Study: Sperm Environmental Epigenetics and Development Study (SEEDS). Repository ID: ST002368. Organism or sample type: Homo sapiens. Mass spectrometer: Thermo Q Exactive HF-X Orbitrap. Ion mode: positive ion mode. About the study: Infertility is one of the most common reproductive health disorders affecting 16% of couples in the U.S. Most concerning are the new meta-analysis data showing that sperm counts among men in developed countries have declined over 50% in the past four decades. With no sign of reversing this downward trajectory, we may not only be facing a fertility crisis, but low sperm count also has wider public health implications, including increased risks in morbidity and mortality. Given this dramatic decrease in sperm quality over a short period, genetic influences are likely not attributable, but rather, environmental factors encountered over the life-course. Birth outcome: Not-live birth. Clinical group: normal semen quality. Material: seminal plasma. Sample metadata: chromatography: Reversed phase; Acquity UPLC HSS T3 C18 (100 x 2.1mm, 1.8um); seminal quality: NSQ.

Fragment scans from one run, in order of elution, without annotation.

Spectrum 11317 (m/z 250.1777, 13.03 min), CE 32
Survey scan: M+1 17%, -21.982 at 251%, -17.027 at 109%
n,mass/charge,rel. int.
1,80.9478,7.21
2,82.9457,3.08
3,84.9597,4.38
4,98.9844,17.05
5,161.0102,8.41
6,173.0113,5.44
7,206.9796,4.51
8,221.9060,6.71
9,221.9966,3.82
10,232.0751,5.80
11,250.1795,100.00

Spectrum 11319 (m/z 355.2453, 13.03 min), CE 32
n,mass/charge,rel. int.
1,80.9473,36.47
2,239.1586,100.00
3,247.0854,30.40
4,255.1213,31.65

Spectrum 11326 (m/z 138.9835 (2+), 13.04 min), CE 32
n,mass/charge,rel. int.
1,122.1617,87.01
2,232.4481,100.00

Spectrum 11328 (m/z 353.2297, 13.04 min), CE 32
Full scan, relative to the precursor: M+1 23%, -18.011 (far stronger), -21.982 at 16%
n,mass/charge,rel. int.
1,94.9905,0.92
2,217.0246,0.89
3,266.9846,0.93
4,274.9764,1.22
5,283.1335,2.54
6,353.2317,100.00

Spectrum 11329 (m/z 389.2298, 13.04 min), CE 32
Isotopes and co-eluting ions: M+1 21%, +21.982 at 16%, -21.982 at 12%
n,mass/charge,rel. int.
1,281.0857,2.40
2,357.2019,11.47
3,371.2196,5.65
4,375.2021,5.18
5,389.2326,100.00

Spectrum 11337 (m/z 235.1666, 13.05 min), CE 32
n,mass/charge,rel. int.
1,57.0703,41.48
2,84.9600,62.86
3,106.9639,55.71
4,140.8966,80.20
5,158.9076,38.83
6,163.0282,59.66
7,176.9175,50.61
8,179.1065,43.79
9,188.9190,38.17
10,189.0445,56.54
11,203.0564,42.95
12,206.9271,82.75
13,207.0546,100.00
14,220.9048,42.89

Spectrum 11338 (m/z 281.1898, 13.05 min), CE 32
n,mass/charge,rel. int.
1,57.0703,6.67
2,82.9451,7.06
3,84.9596,12.04
4,165.0904,13.88
5,180.8887,6.82
6,208.8822,10.22
7,211.1092,6.04
8,225.1202,6.34
9,226.8876,8.51
10,249.1863,10.78
11,253.8865,7.79
12,267.0034,5.44
13,281.1875,100.00

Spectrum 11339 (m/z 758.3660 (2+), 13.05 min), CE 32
n,mass/charge,rel. int.
1,128.2019,32.20
2,156.9017,24.34
3,229.2090,25.39
4,439.9175,73.78
5,494.1903,25.90
6,596.8938,47.27
7,598.8893,100.00
8,599.8989,32.20
9,612.8809,33.15
10,1366.9078,31.01

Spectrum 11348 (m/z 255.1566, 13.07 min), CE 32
n,mass/charge,rel. int.
1,80.9479,12.71
2,84.9597,100.00
3,139.0729,21.29
4,164.9891,26.83
5,190.9699,14.90
6,194.9994,25.66
7,196.9569,16.67
8,208.9777,45.07
9,213.0097,46.48
10,222.9950,57.81
11,226.9845,30.98
12,240.9377,17.60
13,241.0049,38.21
14,255.1603,59.42

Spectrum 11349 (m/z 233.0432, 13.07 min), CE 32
n,mass/charge,rel. int.
1,84.9598,21.52
2,99.0803,9.61
3,100.9914,9.41
4,155.0380,29.93
5,171.0072,5.59
6,173.0486,82.03
7,183.0329,6.78
8,187.0000,6.59
9,189.0158,10.22
10,191.0592,16.33
11,201.0450,100.00
12,205.0104,14.32
13,219.0281,26.54
14,219.0615,6.26

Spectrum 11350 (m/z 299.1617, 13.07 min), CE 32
n,mass/charge,rel. int.
1,215.1448,4.32
2,255.1258,5.88
3,267.1267,31.93
4,281.1878,8.95
5,285.1374,100.00
6,299.1602,13.84

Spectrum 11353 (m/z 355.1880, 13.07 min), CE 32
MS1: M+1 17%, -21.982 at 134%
n,mass/charge,rel. int.
1,84.9594,57.59
2,88.0425,45.11
3,139.0725,68.13
4,285.1371,100.00

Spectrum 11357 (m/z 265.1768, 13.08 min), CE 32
n,mass/charge,rel. int.
1,80.9483,27.25
2,84.9598,60.77
3,92.9580,24.14
4,128.9640,21.76
5,146.9754,41.41
6,190.9859,24.00
7,201.8670,29.00
8,202.9870,66.87
9,220.9951,100.00
10,227.9515,65.80
11,232.9971,40.87
12,237.9095,48.62
13,251.0087,34.40
14,251.9240,25.33

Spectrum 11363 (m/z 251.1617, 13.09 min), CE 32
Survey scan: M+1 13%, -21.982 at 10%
n,mass/charge,rel. int.
1,98.9844,100.00
2,99.0795,12.06
3,113.0948,12.12
4,116.9827,11.66
5,142.9992,11.61
6,149.0238,43.33
7,161.0115,48.36
8,173.0112,57.17
9,188.9674,16.02
10,206.9791,38.96
11,218.9747,16.31
12,219.0145,17.96
13,219.0545,17.84
14,236.9855,20.97

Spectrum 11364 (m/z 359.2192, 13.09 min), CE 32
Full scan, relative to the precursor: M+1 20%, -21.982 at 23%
n,mass/charge,rel. int.
1,341.2083,0.94
2,359.2194,100.00

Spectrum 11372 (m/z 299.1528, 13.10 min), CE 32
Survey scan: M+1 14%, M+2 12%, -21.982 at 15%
n,mass/charge,rel. int.
1,255.1255,4.67
2,267.1275,30.42
3,285.1374,100.00

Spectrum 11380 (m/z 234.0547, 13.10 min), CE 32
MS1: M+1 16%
n,mass/charge,rel. int.
1,55.9350,15.95
2,71.9296,17.09
3,72.9372,24.58
4,84.9597,31.47
5,90.9478,21.47
6,102.9480,14.42
7,132.9580,16.35
8,142.9772,19.18
9,145.0494,90.67
10,156.0417,19.80
11,173.0489,29.35
12,174.0513,61.62
13,202.0480,100.00
14,220.0294,25.73

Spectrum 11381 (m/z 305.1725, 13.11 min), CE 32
n,mass/charge,rel. int.
1,51.9401,15.76
2,67.9349,18.72
3,84.9592,11.61
4,201.8649,27.62
5,202.8737,59.04
6,203.8799,20.18
7,218.8689,97.48
8,219.8727,27.98
9,220.8838,100.00
10,234.9004,18.39
11,242.9042,13.05
12,276.8531,14.77
13,290.9678,28.63
14,291.1541,19.89

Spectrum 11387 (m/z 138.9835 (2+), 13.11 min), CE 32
n,mass/charge,rel. int.
1,72.9233,100.00
2,74.3509,97.90

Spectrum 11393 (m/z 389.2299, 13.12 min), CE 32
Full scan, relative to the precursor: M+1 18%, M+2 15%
n,mass/charge,rel. int.
1,80.9481,2.77
2,100.9258,2.06
3,179.9553,2.39
4,273.1089,2.92
5,357.1931,28.32
6,371.2297,2.78
7,375.1847,42.87
8,375.2866,3.31
9,389.2337,100.00

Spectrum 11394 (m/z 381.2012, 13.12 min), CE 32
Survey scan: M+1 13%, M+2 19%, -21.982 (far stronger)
n,mass/charge,rel. int.
1,80.9480,1.38
2,113.9430,0.97
3,341.2083,3.22
4,363.1943,7.12
5,381.2025,100.00

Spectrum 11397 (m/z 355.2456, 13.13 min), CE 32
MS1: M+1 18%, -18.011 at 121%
n,mass/charge,rel. int.
1,78.8872,44.09
2,80.9477,46.20
3,84.9583,62.15
4,132.9945,100.00
5,139.0709,52.30
6,239.1601,66.20
7,265.0527,45.62
8,285.0605,62.19
9,327.0974,44.27

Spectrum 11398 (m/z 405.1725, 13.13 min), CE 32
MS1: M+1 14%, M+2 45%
n,mass/charge,rel. int.
1,80.9486,4.30
2,265.0764,7.64
3,355.1501,9.59
4,359.2118,6.62
5,373.1494,52.78
6,391.1574,100.00
7,405.1687,22.69

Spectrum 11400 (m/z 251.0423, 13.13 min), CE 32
n,mass/charge,rel. int.
1,98.9843,7.68
2,149.0234,100.00
3,177.0547,19.52

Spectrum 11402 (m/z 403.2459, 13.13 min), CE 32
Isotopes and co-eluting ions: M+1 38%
n,mass/charge,rel. int.
1,72.9222,4.59
2,280.8916,4.59
3,371.1465,19.64
4,385.2476,6.41
5,389.1603,17.40
6,403.2488,100.00

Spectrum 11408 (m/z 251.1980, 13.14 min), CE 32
n,mass/charge,rel. int.
1,98.9845,6.89
2,149.0235,100.00
3,177.0546,20.40

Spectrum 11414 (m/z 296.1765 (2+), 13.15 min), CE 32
n,mass/charge,rel. int.
1,60.0809,21.46
2,67.0547,19.32
3,85.0284,100.00
4,93.0708,19.01
5,105.0699,18.17
6,144.1026,23.83
7,195.8776,28.10
8,201.8668,17.40
9,208.8836,21.55
10,213.8883,21.19
11,235.6704,40.91
12,251.8686,33.14
13,281.9130,48.53
14,299.0627,60.96

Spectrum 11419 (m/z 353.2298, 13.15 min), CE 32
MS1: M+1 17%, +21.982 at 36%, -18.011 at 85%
n,mass/charge,rel. int.
1,63.0517,3.07
2,80.9481,4.13
3,100.9350,3.43
4,131.0009,5.73
5,219.1713,4.89
6,235.0291,4.22
7,253.0439,2.81
8,263.0582,4.53
9,274.9744,3.89
10,297.0411,4.19
11,353.2329,100.00

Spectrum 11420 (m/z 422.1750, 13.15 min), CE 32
n,mass/charge,rel. int.
1,55.9349,21.40
2,222.0358,22.08
3,276.0962,10.52
4,278.0558,8.52
5,290.1076,8.04
6,296.0717,19.08
7,372.1508,13.33
8,376.1870,14.42
9,390.1605,67.82
10,394.1981,8.24
11,404.1658,9.48
12,408.1692,79.10
13,409.1691,23.56
14,422.1763,100.00

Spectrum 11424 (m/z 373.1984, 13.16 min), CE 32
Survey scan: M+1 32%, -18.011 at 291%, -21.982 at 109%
n,mass/charge,rel. int.
1,56.2892,4.05
2,75.2441,4.68
3,81.4126,5.15
4,110.1859,4.43
5,246.6835,4.67
6,342.2787,4.70
7,355.1817,9.25
8,373.1947,100.00

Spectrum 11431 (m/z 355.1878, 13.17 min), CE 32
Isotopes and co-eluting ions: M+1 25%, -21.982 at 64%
n,mass/charge,rel. int.
1,355.1877,100.00

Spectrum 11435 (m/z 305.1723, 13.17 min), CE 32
n,mass/charge,rel. int.
1,51.9402,14.14
2,67.9347,22.40
3,201.8657,22.56
4,202.8734,67.26
5,203.8772,17.12
6,218.8685,87.96
7,219.8756,31.70
8,220.8839,100.00
9,221.8831,16.71
10,234.8991,21.74
11,242.9043,12.85
12,258.8412,10.12
13,276.8533,11.86
14,290.9648,25.55

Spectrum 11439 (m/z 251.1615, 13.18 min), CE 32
n,mass/charge,rel. int.
1,80.9482,9.31
2,84.9600,7.86
3,98.9845,60.35
4,99.0808,8.76
5,149.0235,100.00
6,161.0107,24.46
7,173.0111,36.72
8,177.0558,16.44
9,188.9698,8.78
10,206.9802,19.48
11,219.0168,9.58
12,219.0581,8.28
13,236.9915,10.72
14,251.1602,82.18

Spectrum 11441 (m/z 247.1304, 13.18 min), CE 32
n,mass/charge,rel. int.
1,84.9598,35.28
2,158.9286,17.64
3,171.0071,41.48
4,184.9139,22.39
5,189.0163,42.87
6,201.0149,41.67
7,203.0340,34.45
8,204.9350,15.88
9,215.0321,25.02
10,215.0907,15.97
11,219.0277,100.00
12,219.0883,20.31
13,232.9264,37.43
14,233.0443,93.55

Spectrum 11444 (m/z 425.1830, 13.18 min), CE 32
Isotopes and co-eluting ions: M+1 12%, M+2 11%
n,mass/charge,rel. int.
1,80.9483,6.57
2,367.2253,7.13
3,385.2401,5.82
4,389.2100,18.21
5,393.1621,18.09
6,407.2160,100.00
7,411.1670,15.73

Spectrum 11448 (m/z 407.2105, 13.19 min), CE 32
n,mass/charge,rel. int.
1,50.0304,7.32
2,67.9232,7.37
3,357.1727,32.69
4,375.1845,81.15
5,389.2079,39.55
6,393.1927,52.54
7,405.2187,24.60
8,407.2111,100.00

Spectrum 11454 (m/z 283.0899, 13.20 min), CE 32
n,mass/charge,rel. int.
1,66.0078,68.41
2,84.9598,42.23
3,89.0595,15.17
4,148.8309,13.44
5,149.0982,15.75
6,173.0950,27.03
7,174.1014,100.00
8,178.8640,13.60
9,206.0916,70.18
10,238.8724,14.43
11,251.1724,76.41
12,265.1794,31.20
13,268.2749,12.27
14,268.9782,15.70

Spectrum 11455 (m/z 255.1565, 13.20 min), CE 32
n,mass/charge,rel. int.
1,80.9478,11.98
2,84.9597,100.00
3,139.0730,24.85
4,164.9884,22.33
5,190.9688,14.92
6,195.0014,29.37
7,196.9186,12.04
8,196.9573,13.90
9,208.9790,46.14
10,213.0107,56.79
11,222.9933,53.27
12,226.9834,30.05
13,240.9386,11.80
14,241.0050,47.46

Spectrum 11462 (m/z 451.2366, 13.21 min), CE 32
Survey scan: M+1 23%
n,mass/charge,rel. int.
1,53.9718,17.40
2,80.9479,28.71
3,147.0353,20.79
4,150.1008,22.90
5,401.2005,42.07
6,419.2133,100.00
7,437.2234,27.34

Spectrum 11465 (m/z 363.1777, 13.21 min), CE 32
n,mass/charge,rel. int.
1,58.6234,2.51
2,99.9027,2.87
3,331.1479,10.34
4,363.1738,100.00

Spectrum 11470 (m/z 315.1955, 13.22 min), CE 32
n,mass/charge,rel. int.
1,72.9367,7.31
2,80.9479,11.01
3,84.9601,11.01
4,131.0869,8.07
5,143.0873,9.22
6,145.0974,9.16
7,159.0801,12.79
8,171.1177,7.75
9,175.1095,9.42
10,269.1889,7.86
11,279.1732,11.04
12,297.1867,27.00
13,301.0607,22.52
14,315.1997,100.00

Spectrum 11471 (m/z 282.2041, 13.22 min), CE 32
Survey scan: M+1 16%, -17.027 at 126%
n,mass/charge,rel. int.
1,84.9598,7.24
2,150.0747,4.09
3,250.1779,100.00
4,266.3327,4.42

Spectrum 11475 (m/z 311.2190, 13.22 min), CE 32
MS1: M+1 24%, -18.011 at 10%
n,mass/charge,rel. int.
1,80.9476,3.34
2,82.9448,1.77
3,84.9597,4.68
4,96.9380,1.75
5,146.9751,2.18
6,176.9863,1.81
7,206.8709,2.33
8,218.8698,2.01
9,225.0444,2.28
10,236.8797,1.98
11,241.0383,2.02
12,284.8802,3.21
13,296.9178,3.47
14,311.2205,100.00

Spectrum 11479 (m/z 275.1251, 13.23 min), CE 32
n,mass/charge,rel. int.
1,84.9596,100.00
2,191.1063,28.30
3,205.8830,25.31
4,214.9681,54.86
5,218.8716,26.06
6,219.0983,56.88
7,220.8866,39.81
8,222.8761,25.54
9,228.8428,32.46
10,246.8561,38.90
11,260.9004,48.67

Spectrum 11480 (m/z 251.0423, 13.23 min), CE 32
n,mass/charge,rel. int.
1,80.9481,22.76
2,84.9594,13.82
3,98.9842,100.00
4,99.0807,14.22
5,143.0007,13.95
6,149.0235,81.47
7,161.0118,40.88
8,173.0109,59.34
9,177.0576,15.24
10,188.9690,20.77
11,206.9803,29.47
12,218.9777,15.19
13,219.0178,19.15
14,236.9925,24.47

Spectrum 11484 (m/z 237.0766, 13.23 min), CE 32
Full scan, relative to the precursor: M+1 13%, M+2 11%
n,mass/charge,rel. int.
1,73.0469,14.66
2,84.9596,15.20
3,99.0800,16.49
4,107.0520,11.10
5,179.9165,10.46
6,195.9120,12.60
7,196.9214,17.97
8,197.9274,24.55
9,205.9901,17.24
10,208.0697,24.50
11,223.9443,18.88
12,224.0641,100.00
13,224.9583,12.63
14,226.0823,13.12

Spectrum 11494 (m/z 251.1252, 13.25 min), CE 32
n,mass/charge,rel. int.
1,80.9479,23.09
2,84.9599,20.00
3,98.9843,100.00
4,99.0806,14.32
5,149.0233,62.06
6,161.0108,44.41
7,173.0117,59.85
8,177.0539,16.19
9,188.9697,17.24
10,191.0217,14.35
11,206.9800,31.11
12,219.0159,14.89
13,236.9917,25.69
14,251.1233,57.62

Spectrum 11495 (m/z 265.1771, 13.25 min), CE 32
n,mass/charge,rel. int.
1,84.9597,87.40
2,96.9379,39.22
3,146.9747,47.07
4,176.9007,29.98
5,202.9859,94.08
6,206.8689,34.89
7,206.9117,28.86
8,208.8836,43.23
9,220.9962,100.00
10,227.9532,67.18
11,232.9969,66.60
12,237.0994,38.96
13,237.9101,45.74
14,251.0077,52.70

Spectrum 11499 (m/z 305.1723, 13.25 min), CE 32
n,mass/charge,rel. int.
1,51.9400,12.71
2,67.9349,23.21
3,201.8654,30.76
4,202.8734,68.27
5,203.8778,19.32
6,218.8688,94.74
7,219.8746,28.26
8,220.8842,100.00
9,221.8817,13.55
10,234.8987,18.84
11,242.9048,10.95
12,273.1362,12.73
13,276.8503,13.80
14,290.9646,26.47

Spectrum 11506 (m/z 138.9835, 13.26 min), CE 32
n,mass/charge,rel. int.
1,104.1378,100.00

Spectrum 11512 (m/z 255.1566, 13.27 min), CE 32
n,mass/charge,rel. int.
1,80.9476,12.06
2,84.9598,100.00
3,139.0730,16.30
4,146.9788,12.51
5,164.9888,21.85
6,190.9689,15.27
7,194.9989,27.98
8,196.9567,13.16
9,208.9789,41.89
10,213.0101,52.34
11,222.9945,55.27
12,226.9833,31.23
13,240.9387,17.53
14,241.0042,40.36

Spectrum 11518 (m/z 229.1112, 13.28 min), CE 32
n,mass/charge,rel. int.
1,56.9651,15.32
2,71.9520,7.31
3,84.9596,4.95
4,95.0853,4.74
5,96.0887,4.37
6,110.1047,4.19
7,176.1509,6.28
8,182.9389,6.68
9,196.9561,8.49
10,197.0847,23.02
11,215.0958,100.00

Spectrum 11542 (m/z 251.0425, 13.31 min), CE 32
n,mass/charge,rel. int.
1,57.0701,41.33
2,80.9470,11.57
3,84.9584,11.19
4,98.9844,67.61
5,139.0373,18.11
6,149.0233,23.50
7,161.0110,24.69
8,173.0115,36.97
9,188.9663,12.92
10,195.1020,100.00
11,206.9813,22.23
12,209.1173,52.37
13,219.0116,15.56
14,236.9883,11.08

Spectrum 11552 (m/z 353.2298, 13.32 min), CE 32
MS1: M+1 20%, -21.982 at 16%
n,mass/charge,rel. int.
1,353.2296,100.00
2,353.4330,0.83

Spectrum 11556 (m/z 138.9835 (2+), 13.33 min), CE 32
n,mass/charge,rel. int.
1,58.5347,83.64
2,74.9316,100.00
3,80.2765,80.57
4,90.3734,93.95
5,99.9331,74.90
6,202.4760,75.39

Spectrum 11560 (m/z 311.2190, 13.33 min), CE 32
n,mass/charge,rel. int.
1,80.9477,0.52
2,84.9594,0.77
3,218.8672,0.57
4,225.0428,0.55
5,278.2115,0.56
6,279.2128,7.46
7,293.2156,0.55
8,296.9153,0.70
9,297.1373,0.87
10,311.2196,100.00

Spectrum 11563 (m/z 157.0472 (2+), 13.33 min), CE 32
n,mass/charge,rel. int.
1,84.9599,5.03
2,92.9017,59.86
3,92.9495,17.10
4,104.9481,27.25
5,106.9640,12.63
6,108.9413,5.44
7,110.9135,8.34
8,110.9572,7.21
9,115.0138,8.85
10,122.9142,10.91
11,124.9286,100.00
12,140.9253,4.60
13,142.9390,56.74

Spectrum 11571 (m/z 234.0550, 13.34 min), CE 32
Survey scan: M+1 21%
n,mass/charge,rel. int.
1,71.9292,17.97
2,72.9368,26.88
3,84.9595,39.50
4,90.9473,31.25
5,102.9477,19.25
6,128.9645,15.92
7,145.0496,100.00
8,156.0425,29.25
9,158.9737,17.24
10,165.9912,18.46
11,173.0481,28.37
12,174.0511,72.41
13,202.0481,99.95
14,220.0320,35.45

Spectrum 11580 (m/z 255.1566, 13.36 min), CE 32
n,mass/charge,rel. int.
1,80.9478,14.37
2,84.9598,100.00
3,139.0732,12.21
4,164.9892,18.85
5,190.9680,16.56
6,194.9992,26.56
7,196.9189,15.65
8,196.9571,12.77
9,208.9781,40.28
10,213.0101,47.71
11,222.9940,50.49
12,226.9817,28.39
13,240.9377,15.80
14,241.0047,35.94

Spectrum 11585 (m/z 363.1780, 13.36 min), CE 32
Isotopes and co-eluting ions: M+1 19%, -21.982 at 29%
n,mass/charge,rel. int.
1,80.9485,37.73
2,167.0325,100.00
3,331.1595,40.08
